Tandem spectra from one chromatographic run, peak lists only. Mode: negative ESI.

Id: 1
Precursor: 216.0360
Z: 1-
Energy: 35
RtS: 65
MZ: [198.807, 175.173, 149.902, 148.090, 146.006, 143.847, 125.873, 75.011]
I: [72, 75, 82, 73, 77, 68, 100, 77]

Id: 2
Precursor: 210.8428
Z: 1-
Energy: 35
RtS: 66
MZ: [94.925, 92.927]
I: [100, 98]

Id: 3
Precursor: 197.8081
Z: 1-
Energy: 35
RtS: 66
MZ: [197.807, 162.838, 160.841]
I: [15, 100, 38]

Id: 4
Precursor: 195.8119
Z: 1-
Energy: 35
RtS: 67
MZ: [195.810, 160.841]
I: [13, 100]

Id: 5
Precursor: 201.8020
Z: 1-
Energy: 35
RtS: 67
MZ: [201.801, 166.832, 164.835]
I: [13, 31, 100]

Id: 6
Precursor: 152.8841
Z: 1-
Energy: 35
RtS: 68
MZ: [94.924, 92.927, 78.959]
I: [100, 52, 4]

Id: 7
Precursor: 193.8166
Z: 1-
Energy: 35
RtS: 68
MZ: [193.814, 158.846, 135.029, 75.008]
I: [10, 100, 6, 15]

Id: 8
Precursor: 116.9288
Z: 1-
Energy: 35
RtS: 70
MZ: [116.928, 99.925, 73.029]
I: [55, 100, 9]

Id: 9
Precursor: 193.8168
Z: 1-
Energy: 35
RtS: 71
MZ: [193.815, 158.846]
I: [12, 100]

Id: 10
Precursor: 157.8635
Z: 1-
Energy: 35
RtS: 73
MZ: [157.862, 125.873, 122.893, 74.090, 71.054, 62.975, 54.972, 49.896, 42.983, 41.998, 40.941]
I: [57, 100, 26, 7, 9, 8, 7, 7, 8, 15, 9]

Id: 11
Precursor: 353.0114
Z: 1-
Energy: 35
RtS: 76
MZ: [353.010, 309.020, 265.030, 250.008, 237.035, 236.999, 223.020, 221.041, 211.967, 193.993, 191.978, 183.973, 179.977, 168.850, 167.978, 165.998, 165.962, 156.962, 150.951, 150.003, 138.951, 123.952, 116.928, 114.951, 98.956, 96.941, 94.925, 92.928]
I: [16, 35, 100, 5, 35, 6, 5, 14, 27, 11, 11, 24, 5, 4, 17, 6, 20, 20, 8, 7, 18, 4, 35, 52, 5, 12, 21, 30]

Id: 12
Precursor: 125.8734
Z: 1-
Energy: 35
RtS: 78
MZ: [125.872, 81.112, 70.050, 67.963, 66.987, 61.916, 42.053]
I: [100, 28, 25, 29, 24, 26, 24]

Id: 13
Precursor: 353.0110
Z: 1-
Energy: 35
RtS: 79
MZ: [353.010, 309.020, 265.030, 250.007, 237.035, 236.999, 221.040, 219.973, 219.025, 211.967, 193.993, 191.977, 183.972, 167.978, 165.962, 156.962, 150.951, 150.004, 138.951, 123.951, 119.035, 116.928, 114.951, 102.948, 98.957, 96.941, 94.925, 92.928]
I: [17, 30, 100, 5, 28, 5, 9, 5, 5, 20, 9, 11, 23, 16, 16, 13, 5, 6, 14, 4, 5, 32, 45, 5, 5, 10, 12, 22]

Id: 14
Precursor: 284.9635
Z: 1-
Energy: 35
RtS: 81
MZ: [160.841, 125.873]
I: [15, 100]

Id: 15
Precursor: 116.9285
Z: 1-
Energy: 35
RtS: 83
MZ: [116.928, 99.925]
I: [60, 100]

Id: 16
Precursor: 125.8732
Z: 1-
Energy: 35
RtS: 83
MZ: [125.873, 82.029, 57.975, 55.916, 41.998]
I: [100, 27, 19, 14, 17]

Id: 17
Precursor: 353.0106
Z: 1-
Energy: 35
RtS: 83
MZ: [353.009, 309.020, 265.030, 250.007, 237.035, 221.040, 219.972, 219.024, 211.967, 193.993, 191.978, 183.972, 177.999, 167.977, 165.998, 165.962, 156.962, 150.951, 138.951, 124.121, 123.951, 116.928, 114.951, 114.918, 96.941, 94.925, 93.933, 92.928]
I: [21, 31, 100, 5, 33, 7, 7, 7, 20, 10, 12, 29, 6, 16, 6, 20, 17, 11, 19, 6, 8, 9, 55, 5, 15, 10, 5, 9]

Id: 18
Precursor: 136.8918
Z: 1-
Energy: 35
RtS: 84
MZ: [136.891, 99.925, 44.998]
I: [8, 5, 100]

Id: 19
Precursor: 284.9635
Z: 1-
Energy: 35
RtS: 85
MZ: [160.841, 125.872, 116.928, 87.008]
I: [15, 100, 4, 5]

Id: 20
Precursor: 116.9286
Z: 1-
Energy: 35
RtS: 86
MZ: [116.928, 99.925]
I: [54, 100]

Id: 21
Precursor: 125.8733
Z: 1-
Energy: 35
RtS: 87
MZ: [125.872, 82.029, 57.975, 54.071]
I: [100, 71, 33, 23]

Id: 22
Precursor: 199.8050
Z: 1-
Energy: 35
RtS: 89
MZ: [164.835, 162.838, 115.951, 114.951, 98.956, 96.941, 78.959, 41.998]
I: [71, 100, 43, 75, 21, 21, 92, 41]

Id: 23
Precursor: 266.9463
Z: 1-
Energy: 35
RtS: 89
MZ: [248.935, 166.012, 165.005, 133.945, 125.928, 123.007, 121.999, 109.933, 98.955]
I: [7, 5, 73, 12, 23, 5, 100, 26, 6]

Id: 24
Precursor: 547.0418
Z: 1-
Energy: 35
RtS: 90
MZ: [357.030, 167.020]
I: [23, 100]

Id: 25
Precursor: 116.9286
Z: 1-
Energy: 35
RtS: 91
MZ: [116.928, 99.925, 73.029]
I: [61, 100, 4]

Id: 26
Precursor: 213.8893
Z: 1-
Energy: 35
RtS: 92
MZ: [125.873]
I: [100]

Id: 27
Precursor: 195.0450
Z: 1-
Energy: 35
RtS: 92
MZ: [160.841, 114.027, 113.021, 112.014, 90.027, 89.054, 89.021, 88.048, 88.015, 87.042, 69.031, 68.025, 61.059, 60.053, 59.047, 45.031, 44.025, 42.009, 41.003]
I: [25, 62, 85, 37, 17, 25, 100, 55, 46, 19, 4, 6, 23, 30, 7, 5, 8, 10, 5]

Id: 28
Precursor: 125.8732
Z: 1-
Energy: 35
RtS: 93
MZ: [125.873, 89.024, 87.039, 83.006, 78.982, 71.071, 56.914, 41.014]
I: [100, 33, 27, 33, 27, 30, 26, 28]

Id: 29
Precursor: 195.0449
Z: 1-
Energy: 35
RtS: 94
MZ: [160.841, 133.041, 115.030, 114.951, 114.024, 113.021, 113.018, 112.956, 112.014, 91.030, 90.057, 90.027, 90.024, 89.054, 89.051, 89.021, 89.018, 88.048, 88.045, 88.015, 87.042, 62.063, 61.059, 61.056, 60.053, 59.047, 44.025, 42.009]
I: [58, 6, 71, 12, 100, 11, 37, 8, 10, 12, 24, 10, 80, 13, 54, 71, 36, 30, 21, 33, 12, 15, 20, 20, 23, 6, 11, 9]

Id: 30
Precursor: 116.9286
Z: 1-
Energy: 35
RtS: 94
MZ: [116.928, 99.925, 73.029]
I: [59, 100, 5]

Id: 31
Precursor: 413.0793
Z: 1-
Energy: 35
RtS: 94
MZ: [195.044, 114.027, 113.021, 112.014, 89.021, 88.048, 88.015]
I: [100, 34, 41, 17, 12, 7, 5]

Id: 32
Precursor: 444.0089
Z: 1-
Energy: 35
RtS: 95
MZ: [292.012, 266.032, 232.968, 222.043, 221.976, 206.014, 204.973, 204.032, 203.965, 194.048, 193.981, 187.971, 178.053, 176.037, 160.984, 160.042, 159.976, 149.991, 143.948, 133.997, 131.981, 127.920, 89.940]
I: [16, 40, 4, 14, 6, 5, 27, 5, 33, 8, 5, 14, 80, 15, 18, 7, 100, 13, 7, 47, 8, 7, 5]

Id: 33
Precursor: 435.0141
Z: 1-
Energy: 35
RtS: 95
MZ: [328.990, 285.000, 256.972, 241.010, 229.043, 213.015, 212.982, 197.020, 196.987, 195.045, 187.036, 185.020, 184.987, 169.965, 169.025, 168.992, 168.959, 156.959, 155.951, 142.980, 114.027, 113.021, 112.015, 89.054, 89.021, 88.048, 88.015]
I: [18, 5, 27, 28, 5, 19, 17, 10, 9, 100, 5, 6, 6, 7, 12, 7, 24, 5, 6, 4, 39, 43, 17, 4, 22, 6, 7]

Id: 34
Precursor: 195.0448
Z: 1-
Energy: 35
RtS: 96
MZ: [168.962, 162.839, 160.841, 140.951, 116.031, 115.025, 114.951, 114.027, 114.019, 113.955, 113.021, 112.956, 112.015, 96.961, 96.940, 91.025, 90.052, 89.054, 89.021, 88.048, 88.015, 87.042, 65.991, 61.059, 60.053, 54.951]
I: [34, 47, 19, 29, 59, 62, 85, 42, 30, 18, 69, 95, 38, 34, 19, 58, 18, 23, 100, 60, 70, 33, 16, 33, 32, 13]

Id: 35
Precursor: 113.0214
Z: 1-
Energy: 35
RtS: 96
MZ: [68.995, 44.998]
I: [100, 40]

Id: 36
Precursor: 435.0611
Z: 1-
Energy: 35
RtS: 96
MZ: [328.989, 284.999, 257.037, 256.971, 241.009, 229.043, 213.014, 212.981, 200.948, 197.020, 196.986, 195.044, 185.020, 184.986, 170.003, 169.965, 169.025, 168.992, 168.958, 155.951, 142.979, 114.027, 113.021, 112.014, 89.021, 88.048, 88.015]
I: [19, 7, 5, 30, 29, 5, 22, 16, 4, 10, 8, 100, 6, 6, 4, 7, 10, 7, 23, 7, 4, 30, 35, 15, 17, 6, 6]

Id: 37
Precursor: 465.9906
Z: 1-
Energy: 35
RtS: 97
MZ: [332.005, 288.015, 261.969, 221.977, 221.035, 204.974, 177.046, 176.979, 160.984, 160.951, 159.976, 133.997]
I: [10, 13, 5, 10, 100, 6, 8, 11, 4, 5, 16, 9]

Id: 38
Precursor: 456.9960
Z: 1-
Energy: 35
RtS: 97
MZ: [456.995, 351.019, 323.010, 296.964, 295.015, 279.019, 278.987, 278.953, 262.992, 257.977, 256.971, 252.974, 244.995, 243.989, 239.008, 235.011, 224.979, 212.982, 208.951, 195.044, 185.993, 184.987, 168.992, 168.958, 142.979, 114.027, 113.021, 89.021]
I: [7, 8, 14, 8, 37, 9, 8, 12, 7, 8, 55, 8, 14, 16, 9, 9, 7, 100, 19, 8, 13, 21, 18, 44, 14, 11, 8, 16]

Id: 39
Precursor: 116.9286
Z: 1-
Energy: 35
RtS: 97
MZ: [116.928, 99.925, 73.029]
I: [57, 100, 5]

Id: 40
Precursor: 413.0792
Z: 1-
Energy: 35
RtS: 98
MZ: [195.044, 114.027, 113.021, 112.014, 89.021, 88.048, 88.015]
I: [100, 35, 43, 17, 14, 8, 6]

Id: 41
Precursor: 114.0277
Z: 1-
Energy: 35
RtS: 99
MZ: [114.027, 69.999, 68.995, 67.019, 46.001, 44.998, 42.042, 42.009]
I: [8, 92, 100, 5, 7, 6, 6, 13]

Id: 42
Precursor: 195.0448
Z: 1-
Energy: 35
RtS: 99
MZ: [195.044, 114.027, 113.021, 112.014, 90.027, 89.054, 89.021, 88.048, 88.015, 87.042, 69.031, 68.025, 61.059, 60.053, 59.047, 45.031, 44.025, 42.009]
I: [5, 63, 89, 38, 18, 25, 100, 56, 46, 19, 4, 6, 21, 26, 7, 5, 6, 8]

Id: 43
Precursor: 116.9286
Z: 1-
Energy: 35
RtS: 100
MZ: [116.928, 99.925, 73.029]
I: [61, 100, 4]

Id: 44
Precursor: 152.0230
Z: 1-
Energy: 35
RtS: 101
MZ: [152.023, 43.001, 42.995, 41.998]
I: [4, 21, 6, 100]

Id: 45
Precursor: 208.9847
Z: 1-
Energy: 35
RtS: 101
MZ: [151.025, 108.020, 44.998, 41.998]
I: [99, 5, 13, 100]

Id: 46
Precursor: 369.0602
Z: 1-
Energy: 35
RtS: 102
MZ: [217.026, 195.044, 173.036, 155.026, 151.025, 129.013, 128.007, 114.951, 114.027, 113.021, 112.930, 112.014, 89.021, 88.048, 88.014]
I: [29, 48, 13, 8, 27, 7, 7, 14, 25, 37, 6, 12, 100, 6, 8]

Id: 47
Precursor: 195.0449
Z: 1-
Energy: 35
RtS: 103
MZ: [160.841, 114.027, 113.021, 112.014, 90.027, 89.054, 89.021, 88.048, 88.015, 87.042, 68.025, 61.059, 60.053, 59.047, 45.031, 44.025, 42.009]
I: [31, 64, 85, 36, 16, 24, 100, 58, 50, 19, 5, 25, 26, 8, 5, 6, 8]

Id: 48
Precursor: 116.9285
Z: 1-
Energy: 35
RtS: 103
MZ: [116.928, 99.925, 73.029]
I: [63, 100, 5]

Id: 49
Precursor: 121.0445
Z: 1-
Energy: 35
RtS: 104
MZ: [121.044, 77.054]
I: [9, 100]

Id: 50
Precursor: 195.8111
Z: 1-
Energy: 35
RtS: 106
MZ: [195.810, 160.841, 115.030, 114.027, 113.021, 112.014, 90.027, 90.024, 89.054, 89.021, 88.048, 88.015, 87.042, 61.059, 60.053, 59.047, 45.031, 44.025, 42.009]
I: [11, 100, 4, 37, 60, 22, 12, 4, 18, 69, 38, 34, 14, 17, 18, 6, 4, 6, 5]

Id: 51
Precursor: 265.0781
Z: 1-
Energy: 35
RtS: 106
MZ: [121.044, 102.027, 77.054]
I: [100, 6, 65]

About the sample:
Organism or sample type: Homo sapiens
Instrument: Thermo Orbitrap Fusion Lumos Tribrid
Preparation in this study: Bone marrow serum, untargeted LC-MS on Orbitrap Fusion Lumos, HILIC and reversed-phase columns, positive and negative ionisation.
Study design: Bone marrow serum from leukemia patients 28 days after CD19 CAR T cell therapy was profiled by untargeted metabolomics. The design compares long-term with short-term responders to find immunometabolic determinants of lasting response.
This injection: method: reversed-phase negative; clinical group: leukemia, short-term responder to CD19 CAR T therapy; time: day 28 after CAR T infusion; treatment: CD19 CAR T cell therapy; material: bone marrow serum
Study: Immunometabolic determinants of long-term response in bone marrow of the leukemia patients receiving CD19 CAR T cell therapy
